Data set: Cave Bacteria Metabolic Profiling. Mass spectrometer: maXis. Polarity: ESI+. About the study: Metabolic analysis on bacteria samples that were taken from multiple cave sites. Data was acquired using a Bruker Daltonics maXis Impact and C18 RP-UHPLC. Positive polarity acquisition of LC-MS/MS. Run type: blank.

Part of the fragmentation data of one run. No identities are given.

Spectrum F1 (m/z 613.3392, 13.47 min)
197.1341	97
226.8830	95
346.1272	101
412.3882	99
427.0565	108
439.1315	102
467.5484	92
585.1279	97
611.3419	105
613.3443	999

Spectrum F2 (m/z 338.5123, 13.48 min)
102.0575	210
110.0717	999
129.1011	265
130.0873	374
147.1143	399
156.0778	203
209.0056	201
217.1283	248
244.1637	338
271.0748	454

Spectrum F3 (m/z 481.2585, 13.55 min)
110.0703	176
112.9469	102
136.0804	164
154.1070	95
221.1084	99
319.1342	99
341.2441	102
379.2656	95
440.1522	99
481.2584	999

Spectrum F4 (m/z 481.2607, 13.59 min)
120.0827	178
151.1089	105
165.0723	106
172.0945	227
211.1436	162
228.9296	142
303.1194	119
319.0494	137
458.5318	121
481.2639	999

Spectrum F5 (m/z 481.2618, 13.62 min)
134.0459	89
172.0936	133
190.2448	99
219.0737	87
254.0995	202
293.1694	89
308.0466	90
351.3389	87
393.6890	99
481.2619	999

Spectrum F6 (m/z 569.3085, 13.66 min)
235.1123	152
306.1064	150
308.2874	152
375.1234	154
438.1322	148
438.4318	148
453.4295	168
469.7688	148
540.2426	150
569.3134	999

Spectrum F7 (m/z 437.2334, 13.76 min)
110.0717	191
131.0845	105
132.9688	107
175.0982	107
187.1104	99
239.0545	107
271.1004	112
292.8837	115
315.1733	101
437.2373	999

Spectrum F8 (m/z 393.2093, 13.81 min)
110.0740	214
138.1270	144
149.0220	216
198.0775	146
198.9737	144
224.9915	154
308.0919	176
329.1705	225
391.2670	176
393.2122	999

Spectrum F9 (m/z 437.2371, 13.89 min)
130.0873	130
164.0926	140
167.0862	162
172.0968	164
187.1104	129
237.1345	140
336.1230	140
337.3888	142
379.1267	191
437.2379	999

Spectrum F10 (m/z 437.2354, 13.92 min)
158.0858	102
160.0915	102
172.0916	98
224.9380	151
331.6663	107
333.1377	102
348.1049	105
351.0038	104
419.2425	107
437.2390	999

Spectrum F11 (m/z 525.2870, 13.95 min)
129.0669	76
146.1486	90
172.1008	102
197.1250	112
211.1398	104
293.0746	85
293.6806	77
368.3176	76
445.2641	79
525.2870	999

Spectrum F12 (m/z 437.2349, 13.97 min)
98.0578	102
172.0958	134
241.0076	115
261.9821	98
265.0443	98
313.2027	104
330.9976	102
340.1445	98
407.0298	108
437.2359	999

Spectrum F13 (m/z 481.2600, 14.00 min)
84.0433	72
160.9908	75
172.0946	200
235.0790	75
248.0038	74
350.8290	76
359.6596	74
387.2595	78
396.2930	99
481.2602	999

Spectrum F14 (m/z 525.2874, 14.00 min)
144.0486	87
172.0989	102
181.1015	86
211.0952	85
227.1018	89
248.1540	97
260.1317	87
355.0377	95
523.2608	89
525.2855	999

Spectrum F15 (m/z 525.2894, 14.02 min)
158.0792	143
240.0887	113
282.9044	90
301.1241	99
313.0565	101
313.2921	93
318.8191	93
400.2006	95
481.2150	95
525.2917	999

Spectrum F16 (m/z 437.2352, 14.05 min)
152.0736	118
172.0999	206
190.1193	127
204.0762	120
212.0911	192
223.1474	123
251.1256	122
271.1240	122
435.2340	123
437.2383	999

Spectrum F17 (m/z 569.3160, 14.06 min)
158.0811	130
172.0973	143
186.1078	108
209.0931	96
296.1286	104
339.1482	130
341.0838	96
389.2145	125
403.0413	98
569.3162	999

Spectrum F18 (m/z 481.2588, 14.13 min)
128.9580	108
183.1503	140
218.9760	102
230.1034	121
266.1735	106
372.1332	115
403.2427	131
439.2719	121
470.4313	108
481.2594	999

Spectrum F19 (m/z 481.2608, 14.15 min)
128.9559	106
139.1215	109
172.0939	371
186.1131	107
254.1054	203
260.1086	115
279.1646	104
392.2147	109
431.9704	106
481.2619	999

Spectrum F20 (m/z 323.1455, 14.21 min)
99.0480	117
125.0291	115
138.9996	129
162.0412	122
216.0387	117
251.1250	518
252.1338	115
317.1413	135
321.2060	155
323.1439	999

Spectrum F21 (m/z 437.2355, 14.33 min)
130.0870	124
179.1002	118
212.0841	189
217.2002	116
240.0847	165
307.8856	145
346.0451	122
355.1339	116
360.0393	124
437.2328	999

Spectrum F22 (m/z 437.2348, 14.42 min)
114.9030	75
152.9616	73
163.1515	70
211.1380	75
293.2064	85
353.1925	97
357.7310	73
361.1794	77
374.3340	73
437.2337	999

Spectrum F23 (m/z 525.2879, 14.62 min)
182.9056	55
184.8884	108
249.1129	181
254.0972	99
301.1378	283
302.1450	73
329.2094	81
352.2104	60
523.4818	56
525.2856	999

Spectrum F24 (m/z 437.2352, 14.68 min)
155.0165	69
158.0131	61
184.8957	60
194.0361	61
208.0905	62
268.1203	62
304.1653	76
338.3824	64
410.9198	66
437.2365	999

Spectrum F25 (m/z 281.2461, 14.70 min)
105.0740	99
121.0989	169
122.0297	98
128.0637	83
149.0233	999
150.0278	140
153.1265	82
182.0977	86
196.0571	86
211.1122	120

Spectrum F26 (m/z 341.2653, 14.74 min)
95.0863	205
121.0626	105
121.0988	91
128.0006	97
163.0769	102
177.1239	91
189.1851	96
213.0517	105
321.2791	97
341.2652	999

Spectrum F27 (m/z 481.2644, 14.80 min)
121.1026	77
123.0832	65
135.1206	66
172.0995	125
221.0878	65
265.7398	66
388.8410	66
443.3486	77
467.9954	69
481.2622	999

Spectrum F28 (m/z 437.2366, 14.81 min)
69.0852	57
162.8167	72
212.0954	66
218.1685	65
225.9258	70
261.9203	62
348.2643	62
363.3668	62
435.3110	80
437.2346	999

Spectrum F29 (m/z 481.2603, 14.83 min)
109.0995	86
149.1361	84
163.1212	103
306.3151	90
359.2483	97
380.2149	88
391.1059	82
462.8193	97
479.3050	137
481.2609	999

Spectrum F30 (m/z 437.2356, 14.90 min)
58.0310	88
181.1587	81
193.0812	92
256.2285	77
268.1205	80
284.2228	91
307.2622	80
365.8873	95
390.2888	87
437.2334	999

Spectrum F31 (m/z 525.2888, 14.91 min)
123.1141	63
301.1427	66
308.0746	67
356.2407	75
370.3112	66
416.0981	65
478.7209	69
522.5943	89
523.6034	103
525.2883	999

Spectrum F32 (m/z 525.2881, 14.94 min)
107.0475	116
162.0769	146
170.9824	121
212.1098	106
265.1180	110
354.2697	105
359.2180	118
441.8430	110
501.3278	110
525.2866	999

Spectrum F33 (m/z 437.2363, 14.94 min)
107.0845	112
114.0927	76
146.0930	76
149.0259	80
167.9806	75
179.9794	80
184.8889	165
268.1180	76
394.4031	75
437.2343	999

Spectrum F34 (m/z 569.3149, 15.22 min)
164.9216	105
172.0972	115
184.8862	118
226.9499	105
269.8718	98
284.8193	110
327.2004	107
346.7866	100
567.2924	130
569.3175	999

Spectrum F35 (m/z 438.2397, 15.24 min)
135.1163	813
177.0108	646
225.1860	568
226.9524	607
233.0752	568
280.8655	558
319.1896	558
327.2148	675
373.1943	646
438.2362	999

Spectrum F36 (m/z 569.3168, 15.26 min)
184.8886	262
226.0818	126
226.1147	136
226.8716	213
251.1287	142
284.3409	124
284.8018	124
343.1758	122
420.2372	144
569.3150	999

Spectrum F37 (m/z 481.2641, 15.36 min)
131.0802	55
172.0946	71
184.8891	66
186.1142	90
209.1851	53
254.1027	59
258.9153	55
324.7886	54
479.2465	103
481.2648	999

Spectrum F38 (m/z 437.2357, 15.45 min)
176.9912	84
184.8926	142
226.1592	86
266.1162	83
288.8835	87
307.9006	108
313.1739	99
389.2964	99
422.8854	80
437.2353	999

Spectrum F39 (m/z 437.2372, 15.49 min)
95.9493	117
102.0904	108
112.0260	110
185.8882	182
217.8873	110
226.9565	146
231.0555	112
276.0559	113
325.2151	131
437.2354	999

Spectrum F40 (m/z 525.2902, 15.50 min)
184.8933	186
188.9098	71
198.8987	86
257.0316	71
264.3200	70
275.1385	85
301.1419	73
376.7820	69
395.2257	72
525.2886	999

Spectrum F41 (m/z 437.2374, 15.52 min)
100.9907	105
125.1431	86
134.0878	107
178.0836	93
200.8631	102
207.1089	87
346.1060	87
348.8257	106
430.8824	103
437.2354	999

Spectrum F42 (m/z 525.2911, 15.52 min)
172.1182	59
184.8852	99
185.8974	56
227.0513	54
252.8811	123
279.1659	69
309.1336	63
344.8830	68
523.2731	84
525.2886	999

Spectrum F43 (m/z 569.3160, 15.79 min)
108.0703	93
152.0883	101
218.9155	89
266.9766	120
330.2639	93
385.0765	90
479.2050	132
494.7020	98
551.7539	107
569.3187	999

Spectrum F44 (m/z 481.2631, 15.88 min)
128.9652	93
159.0094	86
172.0984	134
299.3658	85
312.3600	90
348.7283	90
349.8726	92
400.8167	86
412.8526	93
481.2638	999

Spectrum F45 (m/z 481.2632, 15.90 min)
250.8604	122
285.1519	120
317.3828	96
322.7971	105
324.3760	123
339.3633	97
365.2715	119
369.2256	94
464.7330	92
481.2616	999

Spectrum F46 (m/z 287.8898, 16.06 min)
156.8874	242
172.8602	636
178.8873	222
180.8866	428
188.8786	169
190.8728	999
208.8833	248
225.8917	164
226.8910	855
244.8893	188

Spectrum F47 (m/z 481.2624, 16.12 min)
172.8594	122
174.9017	185
230.8862	119
232.9303	141
246.8649	182
250.9375	167
253.0643	121
271.0726	240
447.7973	124
481.2644	999

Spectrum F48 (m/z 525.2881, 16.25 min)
232.9266	104
286.6921	100
360.4297	94
395.3327	91
459.1328	113
484.7255	91
484.8524	123
497.2653	106
523.3391	93
525.2883	999

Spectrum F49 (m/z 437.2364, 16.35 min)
183.1455	137
206.9310	179
214.9169	177
230.8931	127
247.1236	123
250.9361	137
253.1325	120
266.1226	225
296.9872	124
437.2388	999

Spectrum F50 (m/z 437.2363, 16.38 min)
129.0969	166
142.1083	137
159.9707	140
188.9187	130
244.1632	174
285.8842	124
335.4128	150
375.3471	119
380.8162	134
437.2324	999

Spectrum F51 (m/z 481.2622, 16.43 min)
110.0719	269
125.0715	232
135.9699	158
145.0857	169
153.0626	243
245.8731	160
266.9166	282
461.2469	169
479.2471	204
481.2624	999

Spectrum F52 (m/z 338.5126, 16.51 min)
110.0714	999
120.0830	402
130.0871	496
147.1148	316
175.1033	338
186.1299	340
244.1684	410
248.1485	319
253.0623	370
266.1591	439

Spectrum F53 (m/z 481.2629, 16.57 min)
105.0701	154
129.0996	222
192.9083	163
219.0810	169
230.0258	181
315.0559	142
343.0316	161
355.7871	140
369.4361	142
481.2630	999

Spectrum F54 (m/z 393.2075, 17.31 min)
110.0706	115
149.0233	149
180.1262	116
269.0390	112
307.1323	123
315.2332	90
329.0801	106
329.1691	97
347.1842	104
393.2079	999

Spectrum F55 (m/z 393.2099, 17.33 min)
110.0721	117
119.0502	51
136.0747	48
198.0676	57
202.1266	47
225.0989	50
285.0813	80
329.1834	68
347.1956	73
393.2089	999

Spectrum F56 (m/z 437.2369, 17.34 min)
115.0886	66
129.1024	143
150.1330	57
203.0829	55
209.0954	56
240.0797	107
267.9218	56
314.0519	61
403.8906	57
437.2351	999

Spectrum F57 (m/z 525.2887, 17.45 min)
110.0735	45
129.1007	52
156.0745	37
156.1001	36
270.8879	38
335.2164	38
348.9178	43
352.2228	45
360.1384	49
525.2891	999

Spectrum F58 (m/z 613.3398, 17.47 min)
186.1354	105
284.0519	91
341.2224	103
341.9865	92
365.8340	82
396.8269	82
399.1587	84
410.0219	88
458.7530	93
613.3449	999

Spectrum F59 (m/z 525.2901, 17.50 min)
77.0130	110
91.0688	112
110.0718	119
120.0804	146
136.0768	107
171.0707	142
279.1448	119
382.7110	114
483.7744	147
525.2880	999

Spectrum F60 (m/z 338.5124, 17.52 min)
110.0708	999
129.1028	390
130.0862	332
147.1125	253
169.0979	199
203.1183	285
244.1644	343
245.1668	186
248.1476	201
249.1319	186

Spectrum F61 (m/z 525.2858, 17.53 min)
106.1423	83
137.0404	84
159.0091	84
172.0932	136
301.0530	81
303.1433	82
360.7756	85
375.2387	91
519.5967	81
525.2877	999

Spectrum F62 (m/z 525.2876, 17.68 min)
147.1184	116
155.0735	105
172.0959	131
172.1254	116
216.0391	100
227.1255	105
294.1765	119
357.3519	102
482.9662	113
525.2886	999

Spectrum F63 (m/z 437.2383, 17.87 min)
130.0855	113
189.0449	117
240.0854	110
323.9181	102
337.2904	109
349.3746	109
350.8140	102
421.7822	109
425.9607	112
437.2341	999

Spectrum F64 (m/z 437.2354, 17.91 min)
102.0580	110
135.0791	117
176.1309	115
185.0929	117
196.0574	123
231.1335	141
301.0869	125
324.0290	125
369.8066	125
437.2377	999

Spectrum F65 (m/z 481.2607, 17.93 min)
125.0713	100
134.0710	97
158.0814	95
172.0963	93
240.1494	91
246.0784	93
267.9767	95
289.0617	102
400.9351	109
481.2587	999

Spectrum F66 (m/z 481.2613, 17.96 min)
110.0751	78
144.0862	71
170.9923	71
172.0989	82
173.0101	74
198.0853	72
287.9235	70
291.1282	74
414.8852	77
481.2625	999

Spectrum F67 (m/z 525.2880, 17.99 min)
133.1060	99
140.0679	92
173.0966	105
177.0470	101
259.1219	95
314.1658	110
417.0383	94
440.1724	95
477.1249	98
525.2862	999

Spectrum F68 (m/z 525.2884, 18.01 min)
97.9631	87
172.0942	138
183.9506	84
190.0447	97
254.1105	85
334.2705	92
345.0887	98
373.0243	102
398.9760	87
525.2879	999

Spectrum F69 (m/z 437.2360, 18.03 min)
51.0511	86
160.0867	82
172.8724	83
185.9812	92
241.0876	95
253.1042	86
345.2369	95
393.1455	126
408.1971	107
437.2359	999

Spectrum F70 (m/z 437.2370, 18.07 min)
130.0852	122
135.0260	148
172.0953	176
173.0998	153
273.8174	127
298.7335	143
310.9776	132
342.7041	118
353.1861	162
437.2373	999

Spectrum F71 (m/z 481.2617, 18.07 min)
151.0748	90
172.1009	176
199.1010	124
225.0587	89
252.1216	117
283.0949	94
329.0845	85
357.8824	82
478.2326	90
481.2638	999

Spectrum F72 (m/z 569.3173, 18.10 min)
133.9677	105
158.0794	100
215.0702	101
221.1025	100
249.0563	101
259.0681	117
275.1658	101
333.1665	97
551.7896	97
569.3163	999

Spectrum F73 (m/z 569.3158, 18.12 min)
198.1138	127
254.1087	144
293.1319	114
329.1801	114
339.1873	106
407.9916	102
435.1870	137
486.3007	117
503.0428	102
569.3157	999

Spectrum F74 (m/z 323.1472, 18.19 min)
134.0826	116
147.0869	111
152.9936	111
159.0968	118
172.0992	132
186.1189	123
207.0479	112
217.1242	105
251.1213	202
323.1466	999

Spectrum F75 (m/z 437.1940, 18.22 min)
196.1156	80
212.0870	130
225.2421	92
231.0940	84
262.7960	92
284.7122	98
303.1143	134
317.8183	89
330.3388	82
437.1972	999

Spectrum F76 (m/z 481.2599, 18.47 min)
164.9311	60
172.0944	82
184.9600	59
186.1283	67
240.9202	59
242.8524	64
254.1001	145
410.9113	63
425.7094	64
481.2618	999

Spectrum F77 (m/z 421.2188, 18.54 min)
84.8889	136
87.0434	113
109.1035	117
221.0431	126
254.0963	160
279.2010	145
310.1779	144
316.2675	127
331.2549	120
421.2181	999

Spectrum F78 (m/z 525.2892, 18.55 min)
126.9009	87
153.0648	73
155.0386	83
184.8892	74
184.9302	77
194.0580	87
301.1417	144
315.1956	97
449.3153	95
525.2867	999

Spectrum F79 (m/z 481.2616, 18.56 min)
131.0978	77
172.1017	98
186.1161	87
190.1074	80
233.1622	72
297.9429	72
303.8529	89
403.2111	71
443.3269	99
481.2616	999

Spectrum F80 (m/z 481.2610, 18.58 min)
111.0807	79
158.0912	77
159.0392	92
172.0993	122
186.1121	85
217.0920	81
436.7971	104
463.7644	92
479.1161	97
481.2645	999

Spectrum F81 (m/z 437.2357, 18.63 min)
139.9976	65
172.0982	71
184.8887	111
233.2384	84
241.1581	74
285.1382	74
301.0428	64
392.2584	65
422.1042	81
437.2350	999

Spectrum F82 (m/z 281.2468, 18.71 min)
126.0938	90
141.1003	85
142.0748	85
149.0230	999
149.0533	89
150.0247	105
151.0793	86
152.0018	86
152.1121	96
193.1011	137

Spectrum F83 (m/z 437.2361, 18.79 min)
95.0883	76
149.1325	82
163.1110	76
174.1682	77
205.1958	77
213.1301	78
247.0526	78
302.1785	78
435.3860	76
437.2374	999

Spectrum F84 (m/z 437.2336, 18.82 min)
123.1184	81
153.1387	83
162.0414	85
164.9184	100
199.0324	82
217.0422	86
246.1503	88
268.1180	82
345.2989	85
437.2365	999

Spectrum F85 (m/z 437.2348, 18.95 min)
44.9956	95
111.1165	158
149.0269	126
173.1310	90
179.0500	98
281.2080	96
343.1970	129
434.1469	93
435.2213	108
437.2362	999

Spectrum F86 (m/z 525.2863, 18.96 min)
110.0608	117
137.0871	82
161.1319	90
184.8871	111
240.0851	129
252.8825	92
264.8268	88
381.3079	95
523.2716	106
525.2867	999

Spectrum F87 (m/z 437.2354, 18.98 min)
127.9423	72
149.1325	122
184.8882	167
324.1933	75
326.2402	80
367.2458	77
399.3215	79
418.2742	73
435.2162	76
437.2355	999

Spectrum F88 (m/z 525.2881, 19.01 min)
123.1207	85
184.8900	152
250.8728	95
252.8761	87
295.1638	89
522.2964	145
522.5938	95
523.2658	138
523.5938	93
525.2885	999

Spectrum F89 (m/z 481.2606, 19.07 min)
123.1160	77
158.1228	65
169.0667	71
179.2092	69
184.8888	105
241.0898	72
242.7779	70
342.1990	63
479.2439	84
481.2608	999

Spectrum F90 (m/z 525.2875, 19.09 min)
158.0578	89
172.0990	89
184.0500	87
184.8889	218
252.8735	179
337.8993	107
342.2432	96
496.8506	107
523.2779	90
525.2908	999

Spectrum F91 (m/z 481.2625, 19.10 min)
135.1182	118
184.9007	98
186.8873	140
200.1221	102
367.2494	99
387.3018	91
401.8835	142
434.2875	104
478.3987	96
481.2619	999

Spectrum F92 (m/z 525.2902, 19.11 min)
163.1212	98
173.1178	101
184.8862	145
252.8706	150
286.3075	105
320.8678	108
383.3374	103
413.3329	105
449.2653	110
525.2867	999

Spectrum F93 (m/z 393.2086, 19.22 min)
131.0022	107
149.0222	210
172.0927	101
177.1661	119
179.0297	100
184.8903	375
184.9275	153
343.9184	126
345.2357	111
393.2065	999

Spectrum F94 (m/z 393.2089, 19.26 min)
90.9796	128
149.0168	101
165.1071	104
167.0339	91
184.8898	240
193.0927	91
218.8937	109
310.0657	94
322.2592	122
393.2116	999

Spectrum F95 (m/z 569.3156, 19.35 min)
133.0902	100
156.0478	92
173.1048	97
184.8874	122
226.9531	132
247.0371	92
282.8136	137
346.7857	189
397.7500	95
569.3149	999

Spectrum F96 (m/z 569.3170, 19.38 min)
56.0493	79
158.0807	78
184.8863	109
191.0711	72
203.1680	76
212.1476	85
219.1061	110
462.2039	74
498.2485	84
569.3121	999

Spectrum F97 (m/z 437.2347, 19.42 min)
158.0777	77
184.8853	119
185.9126	68
201.9876	100
203.0201	76
211.0626	75
245.1094	82
267.1180	68
331.9295	75
437.2356	999

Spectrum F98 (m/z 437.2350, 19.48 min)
98.9234	69
126.8740	66
157.0648	72
167.0361	65
173.0091	73
192.9050	84
252.8757	106
255.1662	68
421.2790	77
437.2334	999

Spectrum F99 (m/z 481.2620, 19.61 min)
130.0847	85
136.0717	88
184.8914	91
254.0952	106
311.0118	89
359.8848	92
364.6709	84
367.7712	85
434.6849	87
481.2617	999

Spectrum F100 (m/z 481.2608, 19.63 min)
155.1327	96
172.0972	106
181.0609	103
184.8856	92
239.1463	73
265.1921	77
276.9240	83
478.3176	92
479.2379	92
481.2612	999

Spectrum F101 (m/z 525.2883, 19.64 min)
101.0611	64
136.0671	74
149.0170	73
170.0556	64
182.9676	77
204.9964	63
220.8629	66
254.1070	65
298.1558	61
525.2889	999
